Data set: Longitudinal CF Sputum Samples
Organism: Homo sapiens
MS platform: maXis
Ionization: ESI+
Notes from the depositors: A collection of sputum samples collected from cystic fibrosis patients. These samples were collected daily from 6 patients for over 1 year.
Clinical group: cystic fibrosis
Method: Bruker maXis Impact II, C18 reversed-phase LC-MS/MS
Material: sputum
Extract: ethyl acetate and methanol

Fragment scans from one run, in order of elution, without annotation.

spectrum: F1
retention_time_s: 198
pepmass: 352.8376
Mz: [110.072,120.080,225.097,197.102,324.156,310.159,112.083,195.088,167.092,256.126,155.091,207.112,277.133,294.169,212.115,152.079,321.178,115.088]
height: [1.00,0.39,0.27,0.27,0.23,0.22,0.16,0.16,0.14,0.12,0.12,0.11,0.10,0.10,0.10,0.10,0.10,0.09]

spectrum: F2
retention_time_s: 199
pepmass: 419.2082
Mz: [188.071,129.102,146.060,405.864,201.125,159.092,120.080,84.043,226.118,110.072,132.105,141.106,273.140,112.086,404.156,166.087,300.168,277.138]
height: [1.00,0.63,0.43,0.38,0.34,0.30,0.25,0.20,0.20,0.19,0.19,0.19,0.19,0.18,0.18,0.18,0.17,0.17]

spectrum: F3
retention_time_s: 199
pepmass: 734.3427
Mz: [734.338,204.079,129.100,201.124,732.430,720.054,213.157,272.189,460.223,692.339,608.787,710.868,688.957,725.255,661.313,529.762,732.388,542.266]
height: [1.00,0.21,0.17,0.15,0.13,0.13,0.12,0.12,0.11,0.10,0.10,0.10,0.10,0.10,0.10,0.10,0.10,0.10]

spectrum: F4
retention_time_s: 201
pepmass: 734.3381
Mz: [734.334,129.102,731.059,586.290,724.314,487.195,185.160,429.866,569.308,731.276,731.339,294.177,243.133,732.342,615.265,715.057,731.958,85.054]
height: [1.00,0.13,0.12,0.09,0.09,0.09,0.08,0.08,0.08,0.08,0.08,0.08,0.08,0.07,0.07,0.07,0.07,0.07]

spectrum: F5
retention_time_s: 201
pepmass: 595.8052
Mz: [388.694,595.803,493.761,294.165,415.233,205.097,437.220,188.069,494.258,437.720,211.145,389.192,479.763,187.111,519.270,374.696,183.154,130.064]
height: [1.00,0.74,0.50,0.36,0.34,0.30,0.28,0.27,0.27,0.26,0.26,0.23,0.23,0.20,0.18,0.17,0.15,0.14]

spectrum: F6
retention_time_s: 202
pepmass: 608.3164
Mz: [234.110,608.317,173.127,147.076,201.123,136.074,216.101,387.202,129.105,86.098,235.114,430.230,230.078,202.126,215.135,217.080,315.184,379.206]
height: [1.00,0.44,0.36,0.33,0.31,0.24,0.23,0.20,0.19,0.18,0.18,0.18,0.17,0.15,0.15,0.14,0.14,0.14]

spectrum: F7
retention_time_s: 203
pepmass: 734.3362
Mz: [734.338,129.103,732.374,226.121,355.162,612.296,294.178,732.331,240.130,729.580,441.970,374.229,682.759,582.263,730.393,457.251,101.071,696.720]
height: [1.00,0.20,0.07,0.07,0.07,0.07,0.05,0.04,0.04,0.04,0.04,0.04,0.04,0.04,0.04,0.03,0.03,0.03]

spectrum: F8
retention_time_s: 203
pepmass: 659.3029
Mz: [202.081,365.145,320.128,136.078,249.158,366.144,203.085,295.166,129.104,279.138,478.225,433.220,277.150,201.120,337.150,84.079,182.080,84.090]
height: [1.00,0.64,0.29,0.25,0.21,0.15,0.14,0.12,0.12,0.12,0.10,0.10,0.09,0.09,0.09,0.08,0.08,0.07]

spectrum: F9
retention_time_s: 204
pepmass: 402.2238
Mz: [173.128,254.161,120.080,203.102,207.111,128.106,237.137,185.103,86.095,129.102,174.125,332.168,384.202,245.130,112.087,188.070,302.673,229.120]
height: [1.00,0.72,0.19,0.19,0.16,0.16,0.16,0.15,0.11,0.11,0.10,0.09,0.09,0.08,0.07,0.07,0.07,0.07]

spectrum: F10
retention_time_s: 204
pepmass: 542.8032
Mz: [199.180,231.096,136.077,120.082,203.105,227.175,211.145,183.151,201.124,205.099,129.103,182.082,325.184,462.763,215.138,228.181,415.227,184.152]
height: [1.00,0.77,0.63,0.60,0.56,0.46,0.44,0.44,0.38,0.34,0.33,0.30,0.30,0.30,0.29,0.25,0.24,0.24]

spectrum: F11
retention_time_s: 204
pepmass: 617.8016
Mz: [415.232,234.112,388.692,437.227,147.078,595.806,615.335,211.143,294.164,389.197,173.129,486.217,387.204,159.093,459.216,188.071,373.140,244.093]
height: [1.00,0.73,0.53,0.43,0.42,0.39,0.36,0.31,0.30,0.28,0.26,0.26,0.26,0.26,0.26,0.24,0.24,0.24]

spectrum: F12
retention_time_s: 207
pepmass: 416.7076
Mz: [263.138,198.112,120.080,277.140,110.071,294.164,173.130,272.147,86.098,395.210,334.167,405.224,406.191,140.081,234.136,212.108,388.176,396.216]
height: [1.00,0.76,0.72,0.72,0.70,0.66,0.55,0.52,0.45,0.42,0.33,0.32,0.28,0.28,0.25,0.23,0.20,0.19]

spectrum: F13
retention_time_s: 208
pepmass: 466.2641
Mz: [157.132,185.129,260.195,129.101,159.091,170.061,460.194,338.685,136.074,240.134,110.070,86.099,298.142,130.102,190.074,243.171,403.192,286.135]
height: [1.00,0.71,0.53,0.43,0.39,0.32,0.30,0.26,0.26,0.25,0.24,0.23,0.22,0.18,0.18,0.17,0.17,0.17]

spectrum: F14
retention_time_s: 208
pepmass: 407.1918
Mz: [397.689,136.075,110.071,383.689,182.081,310.155,324.155,384.193,120.082,166.059,165.055,398.685,324.657,225.097,374.681,129.100,301.151,325.220]
height: [1.00,0.90,0.87,0.81,0.45,0.44,0.41,0.39,0.37,0.25,0.23,0.22,0.20,0.19,0.19,0.18,0.17,0.17]

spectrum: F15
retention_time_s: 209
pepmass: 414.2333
Mz: [173.129,212.110,263.138,277.143,294.170,201.123,110.071,86.099,120.079,136.076,235.117,143.120,198.113,197.127,341.109,260.104,251.102,244.133]
height: [1.00,0.93,0.90,0.81,0.73,0.70,0.66,0.55,0.53,0.38,0.38,0.31,0.30,0.30,0.27,0.25,0.25,0.24]

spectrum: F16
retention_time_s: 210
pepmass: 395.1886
Mz: [235.118,225.099,120.082,201.122,110.072,166.062,372.162,136.075,208.073,373.168,372.192,173.088,197.101,86.097,236.110,152.082,273.138,183.116]
height: [1.00,0.82,0.66,0.63,0.56,0.42,0.37,0.33,0.32,0.29,0.23,0.21,0.19,0.18,0.18,0.15,0.15,0.14]

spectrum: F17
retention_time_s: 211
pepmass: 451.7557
Mz: [173.129,199.179,351.701,129.101,254.160,255.056,174.131,182.079,86.097,293.158,130.103,400.177,143.124,215.139,226.164,159.080,235.119,236.111]
height: [1.00,0.28,0.23,0.22,0.20,0.17,0.16,0.13,0.12,0.12,0.10,0.10,0.10,0.09,0.09,0.09,0.09,0.09]

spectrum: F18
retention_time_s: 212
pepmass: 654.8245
Mz: [652.086,651.827,652.389,654.833,638.582,652.611,219.127,626.645,651.585,173.130,201.125,182.078,574.333,543.846,626.328,441.296,143.122,215.139]
height: [1.00,0.82,0.42,0.40,0.32,0.31,0.28,0.27,0.24,0.21,0.21,0.21,0.20,0.17,0.17,0.17,0.16,0.15]

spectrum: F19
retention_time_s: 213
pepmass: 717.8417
Mz: [258.106,329.146,717.840,553.763,301.144,624.793,516.217,331.151,589.293,166.092,187.106,229.116,200.157,230.107,396.178,486.220,716.311,84.044]
height: [1.00,0.49,0.42,0.26,0.20,0.13,0.12,0.12,0.12,0.11,0.11,0.11,0.11,0.10,0.10,0.10,0.10,0.10]

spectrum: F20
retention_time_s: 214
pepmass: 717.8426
Mz: [717.841,258.107,329.144,301.150,554.273,553.775,554.775,330.145,311.140,215.138,589.282,715.872,259.122,698.960,714.822,86.098,570.263,563.264]
height: [1.00,0.64,0.51,0.25,0.19,0.18,0.12,0.12,0.11,0.10,0.10,0.10,0.08,0.08,0.07,0.07,0.06,0.06]

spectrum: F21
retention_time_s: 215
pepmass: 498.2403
Mz: [498.234,334.169,384.236,393.703,136.074,182.080,120.079,394.202,320.169,408.221,272.147,159.087,129.099,173.135,201.125,294.174,477.836,110.073]
height: [1.00,0.86,0.60,0.56,0.35,0.35,0.30,0.28,0.26,0.23,0.22,0.21,0.19,0.18,0.17,0.17,0.16,0.16]

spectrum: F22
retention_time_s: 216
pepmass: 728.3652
Mz: [726.337,726.839,470.213,129.102,657.979,213.158,186.167,187.151,201.122,695.364,453.205,355.197,566.789,648.636,203.107,526.735,705.318,519.120]
height: [1.00,0.55,0.26,0.26,0.24,0.16,0.15,0.13,0.13,0.12,0.11,0.11,0.11,0.11,0.11,0.11,0.11,0.11]

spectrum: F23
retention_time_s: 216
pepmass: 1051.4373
Mz: [1051.433,758.281,920.335,853.356,979.299,741.266,1028.177,408.221,861.348,556.186,865.059,967.674,246.180,994.201,557.263,708.220,130.083,215.131]
height: [1.00,0.09,0.08,0.08,0.08,0.07,0.07,0.07,0.07,0.07,0.06,0.06,0.06,0.06,0.06,0.06,0.06,0.06]

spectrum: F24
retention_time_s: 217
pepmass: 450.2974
Mz: [173.128,143.117,254.154,201.123,129.104,293.162,351.697,120.082,86.096,352.198,371.226,237.134,125.073,370.658,128.107,130.070,229.153,300.159]
height: [1.00,0.33,0.28,0.21,0.20,0.18,0.18,0.16,0.13,0.13,0.12,0.11,0.11,0.10,0.10,0.10,0.09,0.09]

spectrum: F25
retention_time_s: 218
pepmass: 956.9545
Mz: [956.952,470.222,943.805,946.793,772.232,528.202,850.457,740.312,769.841,666.333,867.089,948.237,139.059,952.519,953.458,909.954,862.506,443.251]
height: [1.00,0.19,0.14,0.13,0.12,0.12,0.12,0.12,0.11,0.11,0.11,0.10,0.10,0.10,0.10,0.10,0.09,0.09]

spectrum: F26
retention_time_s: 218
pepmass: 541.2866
Mz: [286.174,169.094,120.082,251.148,86.097,141.100,389.697,528.246,398.695,223.152,227.064,329.158,445.209,438.227,136.074,316.182,110.069,263.134]
height: [1.00,0.49,0.35,0.33,0.31,0.26,0.21,0.20,0.20,0.19,0.19,0.18,0.18,0.17,0.17,0.15,0.14,0.14]

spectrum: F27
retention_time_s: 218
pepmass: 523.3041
Mz: [273.133,129.102,130.066,383.278,203.066,240.136,260.199,237.120,110.070,157.060,274.136,496.360,199.089,159.091,301.125,509.207,120.079,517.213]
height: [1.00,0.86,0.51,0.43,0.39,0.37,0.37,0.35,0.31,0.29,0.29,0.28,0.28,0.28,0.28,0.26,0.26,0.26]

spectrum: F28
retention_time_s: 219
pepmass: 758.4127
Mz: [187.107,665.874,665.366,288.153,203.100,666.393,539.258,756.346,188.120,584.212,136.075,233.131,629.344,187.172,361.206,730.028,599.315,756.651]
height: [1.00,0.36,0.33,0.30,0.22,0.20,0.16,0.15,0.15,0.15,0.14,0.13,0.13,0.11,0.11,0.11,0.11,0.11]

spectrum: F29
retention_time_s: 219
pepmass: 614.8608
Mz: [187.107,120.078,288.151,243.137,557.262,371.187,203.104,229.118,325.197,346.159,605.854,393.197,521.814,385.235,613.301,286.142,314.203,514.214]
height: [1.00,0.18,0.18,0.17,0.16,0.13,0.12,0.12,0.12,0.11,0.11,0.11,0.11,0.10,0.10,0.10,0.09,0.09]

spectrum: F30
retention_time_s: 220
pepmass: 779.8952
Mz: [779.894,279.137,777.896,778.379,777.417,505.235,504.243,415.243,580.174,226.120,130.083,776.389,759.568,678.823,759.145,776.294,714.349,274.101]
height: [1.00,0.39,0.27,0.26,0.15,0.15,0.14,0.14,0.13,0.12,0.12,0.11,0.11,0.11,0.10,0.10,0.10,0.09]

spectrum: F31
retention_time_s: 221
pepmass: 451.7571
Mz: [173.128,254.161,201.121,237.134,373.235,174.134,86.096,401.227,352.199,302.172,384.201,185.101,351.698,450.243,255.163,128.107,120.080,449.244]
height: [1.00,0.21,0.14,0.13,0.12,0.12,0.10,0.10,0.09,0.08,0.08,0.07,0.06,0.06,0.05,0.05,0.05,0.05]

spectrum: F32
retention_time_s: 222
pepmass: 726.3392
Mz: [726.338,129.103,201.116,355.161,399.225,717.365,215.138,244.128,187.105,182.084,185.161,691.754,500.335,330.169,597.733,294.180,696.373,723.379]
height: [1.00,0.14,0.13,0.09,0.09,0.08,0.08,0.07,0.07,0.06,0.06,0.06,0.06,0.05,0.05,0.05,0.05,0.05]

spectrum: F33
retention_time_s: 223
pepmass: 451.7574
Mz: [173.128,254.160,201.124,401.228,237.135,351.700,384.202,302.171,174.132,352.201,373.233,284.155,230.075,449.242,293.158,185.101,202.083,417.244]
height: [1.00,0.19,0.14,0.12,0.10,0.09,0.08,0.07,0.07,0.06,0.05,0.05,0.05,0.04,0.04,0.04,0.04,0.04]

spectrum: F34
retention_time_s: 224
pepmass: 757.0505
Mz: [187.108,288.154,665.368,665.866,188.111,401.241,614.849,185.165,615.338,749.905,558.299,666.372,289.157,213.157,615.827,656.871,749.414,754.891]
height: [1.00,0.26,0.25,0.14,0.10,0.09,0.08,0.08,0.07,0.07,0.07,0.06,0.06,0.05,0.05,0.04,0.04,0.04]

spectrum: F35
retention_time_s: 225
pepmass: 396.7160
Mz: [201.124,207.114,249.120,120.082,156.102,271.170,141.102,388.196,304.172,86.094,166.089,94.062,375.193,191.158,116.064,255.126,358.183,162.089]
height: [1.00,0.49,0.45,0.42,0.35,0.31,0.25,0.13,0.11,0.11,0.10,0.10,0.10,0.10,0.09,0.09,0.09,0.09]

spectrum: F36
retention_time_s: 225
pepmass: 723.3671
Mz: [213.159,185.164,723.365,272.169,717.707,229.155,214.160,717.370,721.392,717.030,721.862,129.101,300.191,637.864,711.375,646.659,86.097,340.198]
height: [1.00,0.98,0.91,0.24,0.23,0.21,0.18,0.18,0.16,0.16,0.15,0.13,0.12,0.12,0.11,0.10,0.10,0.10]

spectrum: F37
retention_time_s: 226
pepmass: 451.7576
Mz: [173.128,254.160,401.228,237.135,351.700,174.132,201.122,302.170,384.203,373.234,86.097,185.102,128.107,449.237,402.229,118.087,293.160,255.164]
height: [1.00,0.25,0.15,0.10,0.10,0.09,0.09,0.09,0.07,0.07,0.07,0.06,0.04,0.04,0.04,0.04,0.04,0.03]

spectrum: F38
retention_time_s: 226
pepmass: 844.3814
Mz: [415.233,844.378,430.156,416.239,386.170,543.295,808.369,782.378,413.129,211.142,510.177,226.122,258.104,596.299,623.269,369.148,459.234,340.188]
height: [1.00,0.65,0.33,0.31,0.17,0.17,0.16,0.16,0.14,0.14,0.14,0.13,0.13,0.13,0.13,0.12,0.12,0.12]

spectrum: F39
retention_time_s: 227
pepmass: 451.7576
Mz: [173.128,254.161,351.700,401.229,237.135,302.171,201.122,174.130,373.233,185.101,384.201,86.097,293.159,449.235,352.202,255.165,279.162,128.108]
height: [1.00,0.23,0.14,0.14,0.12,0.10,0.10,0.10,0.09,0.08,0.07,0.07,0.06,0.05,0.05,0.04,0.04,0.03]

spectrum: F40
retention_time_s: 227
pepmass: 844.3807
Mz: [844.385,415.234,430.153,800.387,841.862,329.216,841.425,355.161,241.134,543.308,535.270,445.235,357.216,311.197,666.870,815.043,818.089,832.706]
height: [1.00,0.20,0.13,0.11,0.09,0.07,0.07,0.07,0.07,0.06,0.06,0.06,0.06,0.06,0.06,0.06,0.06,0.06]

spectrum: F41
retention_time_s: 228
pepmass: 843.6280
Mz: [843.628,415.233,731.370,430.162,647.900,623.265,640.284,270.104,732.554,166.086,800.384,696.734,833.380,597.305,101.075,383.205,840.038,575.220]
height: [1.00,0.28,0.23,0.16,0.14,0.14,0.14,0.13,0.13,0.13,0.13,0.12,0.12,0.12,0.12,0.12,0.12,0.11]

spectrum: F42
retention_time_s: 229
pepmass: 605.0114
Mz: [605.009,602.800,599.320,603.298,129.103,201.123,566.000,603.356,566.663,173.129,243.147,226.118,283.139,547.781,187.144,575.328,136.076,362.205]
height: [1.00,0.26,0.21,0.20,0.19,0.19,0.18,0.17,0.17,0.16,0.16,0.11,0.11,0.11,0.11,0.11,0.10,0.10]

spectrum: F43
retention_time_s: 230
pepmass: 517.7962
Mz: [173.127,201.088,201.123,120.082,499.323,129.104,102.054,473.266,219.099,383.276,205.098,187.083,136.075,242.148,412.289,249.123,171.115,121.087]
height: [1.00,0.81,0.75,0.52,0.24,0.23,0.18,0.16,0.15,0.14,0.14,0.13,0.13,0.13,0.12,0.12,0.11,0.11]

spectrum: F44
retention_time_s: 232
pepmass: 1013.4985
Mz: [1013.495,244.128,1010.490,245.130,1008.429,1010.122,851.621,844.118,845.056,1011.522,733.219,790.426,1009.846,1011.442,801.372,785.108,583.326,258.131]
height: [1.00,0.22,0.16,0.11,0.10,0.10,0.09,0.09,0.09,0.09,0.09,0.08,0.08,0.08,0.08,0.08,0.08,0.08]

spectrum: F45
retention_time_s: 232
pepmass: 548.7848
Mz: [417.714,235.143,418.215,136.076,229.154,263.138,284.137,418.715,236.138,191.118,264.146,86.098,488.567,166.087,344.183,244.110,408.706,233.129]
height: [1.00,0.59,0.45,0.32,0.25,0.18,0.18,0.16,0.10,0.09,0.08,0.08,0.07,0.06,0.06,0.06,0.06,0.05]

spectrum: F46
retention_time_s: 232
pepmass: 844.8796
Mz: [843.377,843.124,842.291,415.236]
height: [1.00,0.39,0.02,0.02]

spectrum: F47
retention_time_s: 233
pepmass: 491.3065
Mz: [203.137,102.053,86.096,244.093,468.361,390.240,284.125,383.271,315.132,120.079,173.125,229.159,366.253,321.675,129.102,215.138,263.141,420.255]
height: [1.00,0.83,0.76,0.73,0.69,0.66,0.65,0.46,0.44,0.36,0.35,0.34,0.32,0.28,0.28,0.28,0.27,0.27]

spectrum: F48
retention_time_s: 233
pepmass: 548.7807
Mz: [417.716,235.147,229.153,418.225,136.077,159.092,263.137,318.173,326.199,201.121,409.217,132.106,256.146,268.158,386.192,499.251,216.123,189.124]
height: [1.00,0.81,0.59,0.42,0.35,0.29,0.26,0.21,0.21,0.20,0.20,0.19,0.19,0.18,0.16,0.16,0.14,0.13]

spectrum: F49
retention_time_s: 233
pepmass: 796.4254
Mz: [796.430,263.139,585.300,586.311,474.247,229.152,323.167,664.853,587.308,794.403,684.415,204.098,683.414,212.137,748.690,682.354,739.146,355.173]
height: [1.00,0.91,0.61,0.22,0.21,0.20,0.17,0.14,0.10,0.10,0.09,0.09,0.08,0.07,0.07,0.07,0.07,0.06]

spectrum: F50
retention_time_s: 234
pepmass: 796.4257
Mz: [796.422,263.139,585.299,586.308,229.160,503.783,264.151,323.174,794.157,230.155,552.305,664.861,711.788,470.217,635.215,711.988,609.916,713.877]
height: [1.00,0.53,0.37,0.23,0.12,0.08,0.08,0.06,0.06,0.06,0.06,0.06,0.06,0.05,0.05,0.05,0.05,0.05]

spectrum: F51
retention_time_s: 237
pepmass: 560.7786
Mz: [223.107,380.147,251.102,398.168,132.101,231.169,493.223,497.233,120.080,287.137,215.140,255.144,270.109,316.149,498.236,401.234,480.198,370.172]
height: [1.00,0.77,0.50,0.37,0.33,0.30,0.22,0.21,0.19,0.18,0.14,0.13,0.13,0.12,0.12,0.11,0.11,0.11]

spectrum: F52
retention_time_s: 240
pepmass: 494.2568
Mz: [225.098,424.704,372.163,110.069,240.172,203.136,120.080,197.113,342.071,208.077,199.176,404.230,353.251,435.520,207.131,106.051,318.139,425.212]
height: [1.00,0.58,0.32,0.31,0.24,0.21,0.17,0.14,0.14,0.12,0.11,0.11,0.11,0.11,0.10,0.10,0.10,0.10]

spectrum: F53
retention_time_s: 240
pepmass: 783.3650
Mz: [415.233,369.139,183.148,466.191,211.145,551.275,579.272,370.144,318.183,416.239,351.127,467.191,241.082,184.153,229.152,438.207,580.285,440.215]
height: [1.00,0.84,0.41,0.38,0.35,0.24,0.23,0.20,0.18,0.16,0.13,0.11,0.09,0.08,0.08,0.08,0.07,0.06]

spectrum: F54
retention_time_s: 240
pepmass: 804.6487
Mz: [437.249,672.852,136.075,624.288,560.265,621.367,229.152,672.347,673.364,625.293,509.759,622.377,615.290,438.250,785.360,550.346,559.744,792.056]
height: [1.00,0.88,0.87,0.81,0.78,0.72,0.65,0.64,0.56,0.53,0.51,0.49,0.47,0.43,0.42,0.42,0.39,0.38]

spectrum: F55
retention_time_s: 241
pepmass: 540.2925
Mz: [263.137,297.156,201.122,325.186,212.102,325.150,173.130,438.232,249.123,264.141,166.085,277.117,189.126,288.156,453.246,136.073,129.103,270.142]
height: [1.00,0.47,0.29,0.22,0.22,0.22,0.18,0.16,0.12,0.11,0.10,0.09,0.09,0.09,0.09,0.08,0.07,0.07]

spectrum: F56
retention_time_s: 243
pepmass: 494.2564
Mz: [225.098,424.703,425.207,110.072,240.170,136.076,155.082,372.164,86.097,235.118,197.103,208.071,268.164,203.138,411.208,410.705,318.146,492.237]
height: [1.00,0.56,0.33,0.31,0.31,0.30,0.29,0.27,0.24,0.21,0.21,0.18,0.18,0.17,0.15,0.15,0.14,0.13]

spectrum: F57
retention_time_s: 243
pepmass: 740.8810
Mz: [740.880,225.097,639.810,614.287,372.164,208.070,470.296,501.205,696.370,640.318,682.357,586.300,159.087,615.298,732.883,471.294,640.826,696.855]
height: [1.00,0.18,0.11,0.08,0.07,0.07,0.06,0.06,0.05,0.04,0.04,0.03,0.03,0.03,0.03,0.03,0.03,0.03]

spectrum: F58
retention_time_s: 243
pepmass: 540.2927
Mz: [263.138,264.141,249.123,231.112,173.128,215.137,325.150,159.091,410.200,297.154,366.684,213.101,118.086,456.255,157.104,120.079,457.245,229.153]
height: [1.00,0.37,0.18,0.12,0.12,0.10,0.09,0.08,0.06,0.06,0.06,0.06,0.06,0.06,0.06,0.06,0.06,0.05]

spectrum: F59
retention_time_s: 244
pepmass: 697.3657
Mz: [697.365,470.303,359.227,596.293,470.269,652.845,110.070,582.315,596.799,653.332,342.208,477.905,159.072,272.161,676.849,268.161,215.134,227.177]
height: [1.00,0.32,0.20,0.19,0.17,0.15,0.14,0.13,0.12,0.12,0.11,0.10,0.10,0.10,0.09,0.09,0.09,0.09]

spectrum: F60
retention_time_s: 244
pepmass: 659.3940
Mz: [201.123,314.205,173.129,199.177,229.117,342.200,86.094,233.113,269.183,315.209,346.195,427.296,212.145,129.101,279.091,426.235,573.357,459.280]
height: [1.00,0.72,0.53,0.34,0.27,0.24,0.23,0.20,0.19,0.19,0.17,0.14,0.12,0.12,0.12,0.12,0.11,0.11]

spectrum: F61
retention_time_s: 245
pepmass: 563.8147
Mz: [201.119,120.077,183.119,397.235,173.124,312.154,188.071,285.164,548.244,284.159,512.331,254.156,539.798,414.266,281.213,547.616,229.117,539.154]
height: [1.00,0.82,0.79,0.72,0.71,0.71,0.68,0.66,0.63,0.61,0.59,0.57,0.57,0.56,0.55,0.55,0.54,0.54]

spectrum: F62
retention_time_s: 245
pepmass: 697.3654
Mz: [697.368,110.071,470.297,653.342,583.341,470.259,652.843,285.131,129.103,272.159,539.761,257.144,628.366,396.167,219.131,203.137,472.313,166.085]
height: [1.00,0.30,0.28,0.24,0.21,0.19,0.18,0.14,0.14,0.14,0.13,0.13,0.12,0.12,0.11,0.11,0.11,0.11]

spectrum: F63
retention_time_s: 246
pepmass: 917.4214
Mz: [914.550,917.425,915.552,407.228,915.469,260.159,571.301,913.482,670.374,671.378,623.783,914.804,914.157,820.488,665.855,913.811,574.225,835.874]
height: [1.00,0.79,0.30,0.28,0.17,0.16,0.14,0.12,0.12,0.12,0.11,0.11,0.10,0.09,0.09,0.09,0.08,0.08]

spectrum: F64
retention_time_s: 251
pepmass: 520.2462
Mz: [237.125,136.078,120.078,295.160,285.130,192.100,507.500,238.124,207.123,382.183,345.211,497.210,157.112,465.702,501.261,517.276,263.135,442.500]
height: [1.00,0.27,0.15,0.14,0.13,0.13,0.12,0.12,0.12,0.10,0.10,0.09,0.09,0.09,0.08,0.08,0.07,0.07]

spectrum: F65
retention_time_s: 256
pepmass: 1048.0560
Mz: [279.132,835.429,940.501,1048.051,1015.530,836.473,942.007,994.684,806.735,280.131,1046.035,871.792,721.036,670.106,836.454,1034.952,720.726,888.465]
height: [1.00,0.31,0.24,0.23,0.18,0.15,0.14,0.14,0.13,0.12,0.12,0.11,0.11,0.11,0.10,0.10,0.10,0.10]

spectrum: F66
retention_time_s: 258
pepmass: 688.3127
Mz: [159.090,371.142,557.214,301.154,157.131,132.081,318.132,529.219,295.137,574.797,594.781,172.039,523.653,104.051,240.091,327.194,343.134,241.099]
height: [1.00,0.27,0.24,0.18,0.18,0.15,0.14,0.13,0.10,0.10,0.10,0.10,0.09,0.09,0.09,0.08,0.08,0.08]

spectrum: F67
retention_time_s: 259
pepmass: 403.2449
Mz: [201.124,141.101,260.196,129.110,120.083,206.098,202.134,295.126,108.089,370.848,242.183,348.166,111.023,177.101,246.989,156.101,121.083,212.956]
height: [1.00,0.21,0.17,0.14,0.13,0.12,0.12,0.11,0.09,0.09,0.09,0.09,0.08,0.08,0.08,0.08,0.07,0.07]

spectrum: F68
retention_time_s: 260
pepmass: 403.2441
Mz: [201.124,129.102,156.101,260.197,141.105,86.096,205.097,142.083,120.083,143.117,242.187,130.101,98.027,138.092,84.080,243.170,121.081,132.079]
height: [1.00,0.46,0.25,0.19,0.12,0.10,0.08,0.07,0.07,0.07,0.07,0.06,0.06,0.05,0.05,0.05,0.05,0.05]

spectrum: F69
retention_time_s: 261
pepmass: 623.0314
Mz: [540.007,623.031,475.993,477.986,201.120,455.990,558.019,415.973,136.071,511.237,289.953,457.988,359.165,497.524,568.224,389.145,310.142,351.181]
height: [1.00,0.85,0.33,0.32,0.30,0.26,0.23,0.17,0.12,0.11,0.11,0.11,0.10,0.10,0.09,0.09,0.09,0.09]

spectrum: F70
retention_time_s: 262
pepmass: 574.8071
Mz: [574.805,525.268,197.127,397.247,294.139,312.156,86.097,525.774,351.699,557.309,187.116,407.231,386.175,548.309,110.071,408.238,541.313,435.371]
height: [1.00,0.22,0.13,0.11,0.09,0.09,0.07,0.07,0.07,0.06,0.05,0.05,0.05,0.05,0.05,0.05,0.05,0.05]

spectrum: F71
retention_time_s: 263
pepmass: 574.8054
Mz: [574.805,525.270,525.773,407.230,312.151,351.703,451.754,225.123,173.126,254.165,397.241,449.239,527.276,302.167,508.720,435.109,411.224,565.800]
height: [1.00,0.10,0.09,0.06,0.05,0.04,0.03,0.03,0.03,0.03,0.03,0.03,0.03,0.02,0.02,0.02,0.02,0.02]

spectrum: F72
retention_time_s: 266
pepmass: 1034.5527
Mz: [1034.552,411.256,1030.984,622.114,292.105,523.788,215.138,184.026,326.168,1007.921,832.372,627.778,929.442,659.210,1031.477,274.093,913.495,694.315]
height: [1.00,0.19,0.19,0.18,0.18,0.16,0.16,0.16,0.14,0.14,0.14,0.13,0.13,0.13,0.12,0.12,0.12,0.11]

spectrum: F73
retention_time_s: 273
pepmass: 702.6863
Mz: [702.685,184.074,700.446,215.140,86.096,199.176,699.438,696.705,343.159,216.105,469.140,698.117,624.162,681.835,699.619,501.669,544.299,599.721]
height: [1.00,0.35,0.24,0.23,0.19,0.18,0.15,0.15,0.15,0.12,0.12,0.12,0.11,0.11,0.11,0.11,0.11,0.10]

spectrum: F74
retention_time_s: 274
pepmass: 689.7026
Mz: [215.138,585.320,684.355,570.333,216.143,456.248,682.379,428.716,129.100,343.157,342.202,609.324,199.183,541.342,400.217,439.212,557.317,635.814]
height: [1.00,0.16,0.11,0.11,0.10,0.10,0.09,0.09,0.08,0.08,0.07,0.07,0.07,0.07,0.06,0.06,0.06,0.06]
